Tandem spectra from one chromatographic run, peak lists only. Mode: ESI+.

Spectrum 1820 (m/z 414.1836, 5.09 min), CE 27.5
66.0528[26]
66.0547[12]
80.9487[6]
82.9457[4]
88.1128[4]
90.9774[7]
97.0056[5]
97.0087[6]
102.1283[6]
138.0865[4]
164.9211[5]
171.0059[25]
172.0091[12]
182.2255[3]
189.0164[35]
190.0198[16]
247.8142[4]
270.2349[3]
301.1414[60]
302.1451[100]
317.8579[4]
327.0788[12]
346.4060[3]
366.9509[3]
388.8074[4]

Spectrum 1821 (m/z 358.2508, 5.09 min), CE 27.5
82.9455[8]
90.9773[13]
91.0549[93]
97.0065[27]
107.1047[9]
149.0236[53]
152.9851[8]
164.9209[100]
167.8104[11]
169.9427[9]
190.9040[10]
199.0517[9]
209.0813[15]
215.0835[35]
222.8799[47]
232.9089[15]
271.1461[12]
275.1416[22]

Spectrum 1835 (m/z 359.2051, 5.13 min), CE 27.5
85.1096[3]
91.0547[6]
92.0583[4]
96.9224[9]
97.0055[9]
97.0091[10]
130.0139[3]
151.8288[3]
159.9396[3]
164.9210[100]
210.7889[3]
222.8795[58]
232.9085[18]
246.9066[3]
272.7014[3]
294.2956[3]
355.0801[3]

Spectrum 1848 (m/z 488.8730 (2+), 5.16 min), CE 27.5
80.9486[37]
84.6501[3]
90.9773[41]
97.0065[8]
97.0095[3]
148.9351[3]
158.9643[53]
198.9570[4]
216.9231[100]
224.8759[4]
226.9518[96]
229.1436[5]
294.8781[3]
299.2590[6]
300.2645[4]
361.3276[3]
370.2495[3]
373.3992[3]
386.7657[3]
453.3577[8]
454.3627[4]
491.8429[3]
600.2184[3]
614.9742[3]
701.0779[3]
777.3925[3]
846.9865[3]
945.9791[3]

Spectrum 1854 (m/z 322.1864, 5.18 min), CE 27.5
66.0319[50]
66.0338[100]
69.0724[12]
75.0529[12]
89.0605[16]
91.9079[12]
97.0054[24]
97.0086[27]
128.9539[25]
157.0494[14]
187.0971[39]

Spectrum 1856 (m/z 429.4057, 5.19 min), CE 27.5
53.0040[16]
80.9486[38]
82.9355[17]
82.9457[27]
90.9773[32]
97.0067[54]
107.9674[25]
155.9157[17]
266.1246[17]
317.1359[26]
321.3162[33]
331.1930[21]
338.3421[100]
382.7617[19]
390.7975[16]

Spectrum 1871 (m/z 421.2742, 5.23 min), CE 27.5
52.9707[1]
57.0708[9]
66.0814[10]
66.0834[1]
80.9486[43]
89.0603[2]
90.9773[38]
97.0082[3]
133.0859[2]
146.0087[1]
148.9357[2]
158.9644[30]
164.9205[1]
171.1386[1]
214.9255[1]
216.9231[27]
221.8267[1]
226.9519[15]
233.1612[1]
309.1494[6]
365.2118[46]
365.2349[2]
376.2599[1]
400.7114[1]
421.2747[100]

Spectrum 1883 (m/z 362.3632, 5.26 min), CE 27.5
57.0707[5]
59.0499[4]
60.9100[2]
65.8985[10]
65.9004[17]
71.0864[5]
75.0974[2]
80.1028[2]
80.9487[7]
87.0447[3]
90.9773[100]
97.0080[7]
99.0446[2]
125.1577[2]
129.0187[8]
130.0220[3]
148.0686[2]
158.9645[60]
164.9211[7]
185.0813[4]
186.0844[4]
226.9521[6]
280.0471[2]
294.8794[4]
318.1388[2]

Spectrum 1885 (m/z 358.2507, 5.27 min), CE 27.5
62.9238[8]
83.9792[9]
84.0185[7]
91.0549[100]
97.0069[26]
123.0373[10]
149.0236[46]
164.9209[89]
192.9895[8]
215.0838[49]
222.8796[63]
232.9084[12]
238.2319[9]
275.1407[18]
280.2027[8]
327.0780[11]

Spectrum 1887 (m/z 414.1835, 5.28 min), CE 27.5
57.0708[3]
59.0329[2]
65.9721[30]
80.9488[2]
82.9456[5]
88.1128[3]
90.9773[4]
97.0084[7]
102.1284[7]
135.9696[2]
152.1366[2]
171.0056[18]
172.0091[8]
189.0164[31]
190.0195[13]
220.9350[3]
231.0638[4]
232.0667[3]
245.1536[2]
255.7164[3]
301.1413[39]
302.1450[100]
327.0786[12]
343.1714[3]

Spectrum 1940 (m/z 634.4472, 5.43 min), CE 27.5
66.9540[1]
83.0470[1]
90.9773[6]
97.0067[3]
131.1390[1]
139.9121[1]
158.9645[14]
216.9232[3]
226.9519[42]
229.1947[1]
229.9965[1]
233.1540[16]
294.9406[2]
400.9588[1]
440.7236[2]
459.2547[10]
461.3061[3]
473.3076[7]
487.3215[3]
515.3168[24]
543.3409[2]
543.3846[100]
543.4276[3]
571.3794[51]

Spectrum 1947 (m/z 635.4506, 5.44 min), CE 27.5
54.9869[2]
55.9625[2]
55.9664[2]
66.0645[2]
78.1096[2]
81.0677[2]
90.9773[8]
97.0084[11]
131.8839[2]
146.1530[2]
158.9645[9]
168.9569[2]
175.1042[2]
204.0551[2]
226.9518[21]
229.7445[4]
233.1541[9]
234.1573[5]
345.2883[3]
460.2570[8]
474.3102[7]
515.3181[3]
516.3212[14]
543.3844[7]
544.3879[100]
548.0607[2]
572.3830[48]
616.5526[3]

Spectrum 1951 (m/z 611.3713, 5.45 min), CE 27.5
67.9283[2]
67.9303[4]
97.0057[1]
97.0090[1]
183.9688[1]
226.2794[1]
288.7492[1]
327.0442[1]
387.1677[1]
398.7145[1]
410.9062[1]
438.8521[1]
545.2679[1]
611.3720[100]

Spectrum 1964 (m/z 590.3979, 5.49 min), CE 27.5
65.9721[8]
65.9736[65]
74.9182[6]
97.0080[20]
119.9973[5]
148.1750[5]
153.1603[5]
307.1098[19]
363.1724[100]
402.6616[5]
405.4729[6]
407.1348[6]
419.2354[54]
423.2319[28]
433.2157[7]
479.2921[17]
489.2779[38]
545.3400[16]

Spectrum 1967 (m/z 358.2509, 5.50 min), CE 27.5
51.9894[9]
65.8994[36]
65.9014[94]
91.0549[95]
97.0082[38]
149.0238[53]
159.0210[13]
164.9210[100]
191.0708[12]
215.0835[52]
222.8797[49]
232.9084[22]
275.1414[31]

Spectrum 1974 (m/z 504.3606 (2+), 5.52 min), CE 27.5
75.4257[5]
88.3220[5]
96.9223[8]
97.0069[26]
117.9992[5]
164.9210[29]
168.6267[5]
187.2018[5]
215.9438[5]
222.7461[5]
232.9084[97]
245.4467[5]
291.1152[9]
300.8962[88]
347.1776[100]
368.8835[9]
371.5243[5]
403.2408[45]
407.2348[19]
459.3035[23]
463.2980[20]
487.6920[6]
519.3592[7]
582.5991[5]
630.2439[5]
822.4565[6]
880.7857[5]
953.5836[6]

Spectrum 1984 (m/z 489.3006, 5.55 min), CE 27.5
51.0764[1]
80.9486[17]
90.9773[15]
97.0085[3]
110.1262[1]
116.0001[1]
158.9644[20]
189.2301[1]
216.9231[18]
226.9520[14]
229.7702[1]
255.1309[1]
259.1241[1]
307.1103[1]
363.1722[2]
483.9606[1]
489.3011[100]

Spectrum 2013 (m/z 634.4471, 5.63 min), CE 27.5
51.9244[3]
54.0805[3]
80.9485[3]
81.9687[4]
90.9773[23]
97.0069[11]
158.9644[38]
215.2696[3]
216.9229[6]
226.9519[100]
233.1547[4]
327.2469[4]
362.9256[4]
467.6974[4]
515.3162[5]
515.5429[4]
543.3848[26]
546.0097[4]
571.3797[7]
591.8477[4]

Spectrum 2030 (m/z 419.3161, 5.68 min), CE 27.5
57.0708[43]
59.9985[4]
65.9733[43]
71.0864[100]
85.1019[34]
89.0605[6]
95.1064[4]
97.0071[16]
118.8566[4]
125.9245[4]
149.0237[45]
164.9210[18]
167.0343[8]
209.0815[5]
224.8768[4]
251.0478[9]
307.1102[13]
367.1687[5]
403.4443[4]

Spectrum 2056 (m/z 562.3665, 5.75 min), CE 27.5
85.1022[13]
96.9224[14]
97.0075[40]
102.1285[16]
130.9364[12]
164.9206[12]
222.8801[32]
232.8987[14]
232.9085[73]
251.8079[13]
290.8673[74]
300.8952[50]
307.1102[17]
336.2999[11]
358.8550[15]
363.1725[100]
394.9483[12]
419.2357[48]
423.2292[31]
433.2147[26]
479.2947[19]
489.2769[24]
541.9978[13]
545.3395[15]

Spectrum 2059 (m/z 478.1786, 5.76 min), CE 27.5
57.0707[7]
71.0863[9]
80.9485[9]
85.1019[7]
88.0764[20]
88.1128[100]
89.0604[4]
90.9772[5]
91.0580[5]
97.0066[11]
147.9983[3]
158.9639[3]
216.9232[6]
223.0638[13]
239.0955[11]
285.0101[8]
293.1211[4]
297.0823[3]
299.0622[18]
311.2945[3]
339.7397[3]
348.1810[12]
349.1842[9]
355.0707[24]
405.2468[7]
408.2393[3]
409.2409[4]
428.1987[3]

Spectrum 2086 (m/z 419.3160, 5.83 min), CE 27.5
53.0032[2]
57.0708[49]
71.0864[100]
80.9486[3]
85.1019[55]
89.0604[4]
97.0072[7]
133.0859[2]
149.0237[46]
164.9210[7]
167.0343[5]
191.0706[8]
209.0811[9]
212.8074[2]
222.8804[3]
224.8769[4]
227.7371[2]
251.0478[4]
307.1099[8]
363.1731[5]
386.3332[2]

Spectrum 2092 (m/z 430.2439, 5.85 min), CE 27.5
56.0745[5]
60.0817[100]
82.9456[6]
90.9773[38]
97.0059[14]
97.0593[4]
158.9644[45]
226.9520[26]
242.2386[5]
249.9949[5]
270.7887[6]
276.2150[6]
291.3012[5]
311.2946[26]

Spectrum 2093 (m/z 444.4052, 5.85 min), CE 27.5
57.0708[5]
60.9180[2]
68.9000[3]
71.0250[2]
74.0973[100]
76.0980[2]
78.0404[2]
97.0078[9]
127.1526[2]
131.8964[2]
150.9939[3]
153.8234[3]
164.9213[4]
175.0162[9]
176.8534[3]
185.0796[2]
219.8535[2]
222.8805[3]
235.0734[3]
291.1159[3]
301.1206[4]
357.1830[3]

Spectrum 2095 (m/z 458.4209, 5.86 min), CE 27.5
80.9486[14]
88.0764[33]
88.1128[100]
90.9774[4]
96.0037[4]
97.0066[15]
116.8744[4]
128.9540[16]
130.8447[4]
194.2236[3]
216.9231[5]
220.2424[4]
236.1830[4]
259.2417[4]
291.2197[4]
330.2709[3]
347.1775[6]
443.3410[4]

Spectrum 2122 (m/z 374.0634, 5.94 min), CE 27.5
52.0097[25]
65.8881[21]
97.0067[100]
98.9848[73]
127.0758[23]
168.0485[23]
174.9924[70]
255.2321[39]
332.2141[24]
372.1672[26]

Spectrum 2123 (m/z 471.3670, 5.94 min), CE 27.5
57.0708[89]
80.9484[25]
97.0057[100]
97.0092[75]
131.8785[26]
168.1139[34]
194.7688[30]
314.1847[34]
370.2478[38]
374.4346[32]
456.8100[33]

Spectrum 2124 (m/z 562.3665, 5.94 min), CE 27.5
50.9743[11]
60.0474[12]
96.9227[18]
97.0075[41]
102.1285[23]
164.9211[24]
173.8382[16]
216.9234[12]
222.8795[29]
232.9085[57]
259.8677[13]
267.0721[14]
290.8677[71]
300.8959[40]
306.9457[12]
307.1101[22]
358.8548[22]
363.1733[100]
419.2359[46]
423.2301[36]
430.8238[11]
479.2938[20]
489.0888[13]
489.2775[39]
493.7178[13]
547.9994[13]

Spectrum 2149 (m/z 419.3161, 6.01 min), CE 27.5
57.0708[43]
59.0501[1]
66.0202[4]
66.0222[10]
71.0864[100]
80.9487[1]
85.1019[51]
90.9771[1]
97.0076[4]
127.1486[4]
149.0237[44]
164.9209[5]
167.0341[5]
191.0707[8]
202.0931[1]
209.0815[9]
222.8796[1]
224.8769[2]
251.0480[1]
254.3211[1]
307.1098[4]
363.1730[1]

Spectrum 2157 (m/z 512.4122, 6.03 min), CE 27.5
57.0709[13]
59.0480[9]
59.9985[9]
63.0468[8]
64.9145[9]
89.0604[84]
97.0079[27]
133.0862[100]
159.9096[9]
169.8786[9]
177.1127[27]
193.2025[13]
221.2655[11]
222.8796[12]
327.2018[10]
350.3086[11]
384.1003[9]

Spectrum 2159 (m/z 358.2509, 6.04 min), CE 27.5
90.9772[10]
91.0549[100]
97.0069[43]
149.0237[35]
152.8694[9]
159.0209[20]
164.9209[95]
215.0834[56]
222.8796[44]
232.9088[12]
239.1649[10]
275.1413[20]
294.6882[9]

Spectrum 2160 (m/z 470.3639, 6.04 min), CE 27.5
52.9793[22]
53.0747[23]
57.0708[54]
80.9486[100]
82.9456[48]
83.8651[26]
89.9959[33]
90.9773[61]
97.0056[40]
97.0084[66]
102.1285[70]
164.9210[33]
177.8992[26]
216.9228[31]
313.1805[46]
315.3185[29]
369.2426[36]
425.3062[32]

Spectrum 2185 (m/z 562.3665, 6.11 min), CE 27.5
81.9630[10]
92.0522[9]
96.9222[13]
97.0079[27]
102.1283[19]
103.1318[12]
106.8474[10]
115.8547[10]
121.9103[10]
164.9211[19]
222.8796[31]
232.9083[75]
248.0899[9]
265.9922[11]
290.8672[63]
300.8964[37]
307.1100[15]
358.8545[15]
363.1726[100]
376.8474[11]
408.7491[10]
419.2349[31]
419.7173[10]
423.2300[29]
489.2772[41]

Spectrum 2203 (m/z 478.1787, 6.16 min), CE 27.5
57.0708[24]
65.9743[91]
71.0863[30]
80.9487[37]
85.1019[20]
87.0449[9]
88.0764[22]
88.1128[100]
90.9773[18]
91.0580[27]
97.0056[10]
97.0085[22]
147.9984[11]
158.9643[14]
216.9232[21]
223.0639[25]
239.0956[17]
285.0108[26]
293.0374[10]
299.0625[56]
311.2941[11]
348.1813[31]
349.1849[42]
355.0704[87]
405.2471[18]
408.2377[11]
409.2411[10]
415.1287[18]

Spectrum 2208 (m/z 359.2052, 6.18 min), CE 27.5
57.0707[3]
58.9044[3]
58.9179[3]
80.9487[3]
91.0549[5]
97.0060[5]
97.0087[7]
107.9674[4]
164.9208[100]
166.7949[3]
204.8544[3]
222.8795[61]
232.9085[18]
267.1362[3]
341.2108[3]

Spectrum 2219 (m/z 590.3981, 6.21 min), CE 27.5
97.0057[18]
97.0092[14]
297.8200[5]
307.1095[14]
343.1897[5]
363.1723[100]
370.8057[4]
371.6817[5]
419.2349[49]
423.2304[21]
433.2142[15]
475.2981[14]
479.2920[17]
489.2777[36]
492.9362[5]
545.3414[20]

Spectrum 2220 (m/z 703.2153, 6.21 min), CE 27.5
73.0475[12]
89.0603[9]
90.9772[15]
91.0580[38]
97.0054[9]
97.0088[16]
133.1047[9]
158.9643[20]
167.0561[12]
223.0640[22]
224.0652[10]
225.0435[7]
226.9519[100]
285.0103[22]
286.0106[10]
299.0624[25]
300.0628[20]
355.0699[37]
356.0712[42]
359.0293[27]
360.0287[25]
362.9272[8]
372.1027[6]
415.1268[7]
416.1279[11]
419.0877[7]
429.0873[5]
430.0913[6]

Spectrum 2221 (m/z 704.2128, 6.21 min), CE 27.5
73.0476[29]
90.9773[18]
91.0581[90]
97.0068[32]
114.0736[18]
133.1047[24]
158.9646[13]
167.0560[33]
223.0642[35]
225.0435[17]
225.0612[19]
226.9520[39]
227.9555[25]
285.0103[46]
286.0101[21]
287.0074[35]
299.0629[49]
301.0607[32]
355.0709[90]
356.0702[49]
357.0679[100]
359.0290[50]
360.0294[24]
361.0262[54]
415.1279[25]
419.0855[17]
421.0843[19]
431.0902[19]

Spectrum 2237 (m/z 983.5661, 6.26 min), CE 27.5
68.9651[3]
90.9773[6]
97.0083[8]
207.7915[3]
216.9228[3]
226.9516[6]
290.8259[3]
297.7527[3]
513.5300[3]
670.4341[3]
690.5806[3]
717.5950[3]
983.5593[100]

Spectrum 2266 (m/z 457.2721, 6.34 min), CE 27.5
56.9031[11]
65.9741[100]
65.9761[57]
80.9486[19]
85.8857[13]
97.0069[52]
113.8865[12]
141.8612[12]
148.9273[12]
184.0754[12]
188.9856[14]
202.7936[12]
227.7978[13]
271.2596[11]
272.8509[12]
294.6888[13]
316.7487[13]
457.2777[91]

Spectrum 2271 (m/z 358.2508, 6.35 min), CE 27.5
90.9773[10]
91.0549[100]
97.0080[25]
120.0593[9]
148.8564[10]
149.0235[56]
164.9210[91]
201.2194[8]
212.0541[8]
215.0835[42]
222.8799[62]
232.9076[9]
271.1469[10]
275.1412[16]
331.2035[11]
332.7897[9]

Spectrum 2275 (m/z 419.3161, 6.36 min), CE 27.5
57.0708[41]
59.0500[1]
71.0864[100]
85.1019[52]
97.0075[3]
127.1487[3]
147.9987[1]
149.0237[51]
164.9212[2]
167.0342[6]
191.0707[8]
209.0813[8]

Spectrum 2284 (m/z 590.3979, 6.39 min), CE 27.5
97.0054[10]
97.0088[19]
116.0378[5]
221.9901[5]
307.1098[13]
363.1724[100]
419.2345[41]
423.2305[27]
433.2149[17]
444.4138[6]
475.2992[8]
479.2919[7]
489.2764[26]
535.5209[6]
543.7379[6]
545.3395[11]

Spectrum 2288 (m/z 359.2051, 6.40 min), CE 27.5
66.0706[3]
73.0292[7]
80.9485[6]
91.0550[4]
96.9224[5]
97.0068[9]
107.9671[4]
121.8645[3]
149.0234[4]
164.9209[100]
215.0836[5]
222.8796[64]
230.9184[3]
232.9086[20]
235.9995[4]
237.1065[3]

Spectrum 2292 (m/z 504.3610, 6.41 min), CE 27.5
51.9862[2]
54.9143[2]
54.9303[2]
57.0691[2]
57.0707[2]
83.9087[2]
96.9224[6]
97.0061[8]
97.0094[4]
141.9453[2]
148.9721[2]
164.9206[11]
200.1921[2]
232.9083[32]
246.8031[2]
260.1270[2]
291.1148[16]
300.8961[16]
347.1777[100]
351.1718[3]
403.2404[30]
407.2354[28]
448.2799[2]
452.3777[2]
459.3021[5]
463.2982[15]

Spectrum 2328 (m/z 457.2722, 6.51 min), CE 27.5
67.9795[9]
80.9486[13]
86.9355[10]
97.0059[21]
97.0091[20]
117.8676[9]
122.1104[10]
253.7377[11]
323.2302[11]
368.2001[10]
457.2779[100]

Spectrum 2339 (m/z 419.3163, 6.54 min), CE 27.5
57.0708[46]
59.0500[1]
71.0864[100]
85.1019[58]
97.0066[3]
127.1487[2]
149.0237[59]
164.9211[3]
167.0345[6]
191.0706[8]
209.0813[12]
222.8794[1]
224.8763[1]
307.1116[1]

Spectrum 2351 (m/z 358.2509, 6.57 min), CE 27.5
57.0708[11]
66.0094[66]
66.0114[33]
76.0985[9]
80.9487[11]
91.0549[100]
97.0069[35]
127.9031[8]
149.0237[60]
159.0210[17]
164.9209[91]
215.0837[54]
222.8792[50]
232.9084[15]
275.1411[20]
299.3017[10]
324.1743[11]
331.3528[8]
355.1270[9]

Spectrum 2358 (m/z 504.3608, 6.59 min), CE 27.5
57.0707[6]
97.0064[2]
164.9211[2]
232.9084[9]
251.0473[7]
252.0511[3]
279.0789[2]
291.1150[3]
300.8958[4]
307.1099[16]
308.1134[20]
335.1411[11]
336.1444[13]
347.1776[17]
363.1725[17]
364.1761[35]
367.1673[3]
368.1712[4]
391.2039[36]
392.2075[100]
403.2402[5]
407.2359[4]
423.2300[5]
424.2340[8]
447.2671[5]
448.2704[30]
451.2625[2]
452.2656[6]

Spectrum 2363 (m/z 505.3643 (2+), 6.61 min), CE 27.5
90.9773[5]
97.0068[11]
107.9674[5]
158.9645[7]
164.9209[5]
216.9230[11]
226.9521[7]
232.9088[16]
243.9424[4]
300.8959[12]
308.1135[8]
309.1158[7]
336.1447[9]
337.1475[11]
347.1774[6]
348.1813[15]
363.1728[7]
364.1756[17]
365.1791[17]
391.2048[9]
392.2075[56]
393.2103[100]
404.2447[10]
424.2343[4]
425.2372[5]
448.2703[13]
449.2737[51]
452.2652[4]

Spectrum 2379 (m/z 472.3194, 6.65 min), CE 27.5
54.9794[1]
57.0707[2]
61.0890[1]
80.9485[2]
97.0078[9]
98.0540[1]
119.0860[1]
203.0708[4]
211.9245[1]
225.1985[1]
229.9228[2]
238.2011[1]
259.1335[2]
260.1925[1]
325.8240[1]
348.8036[1]
472.3197[100]

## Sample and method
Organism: Homo sapiens
Acquired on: Thermo Q Exactive Orbitrap
Run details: material: Adipocyte spheroids; time: day 0; extract: hexane phase; method: hexane phase; reversed phase C18; positive mode; treatment: adipogenic differentiation cocktail; strain: TERT-hWA
Data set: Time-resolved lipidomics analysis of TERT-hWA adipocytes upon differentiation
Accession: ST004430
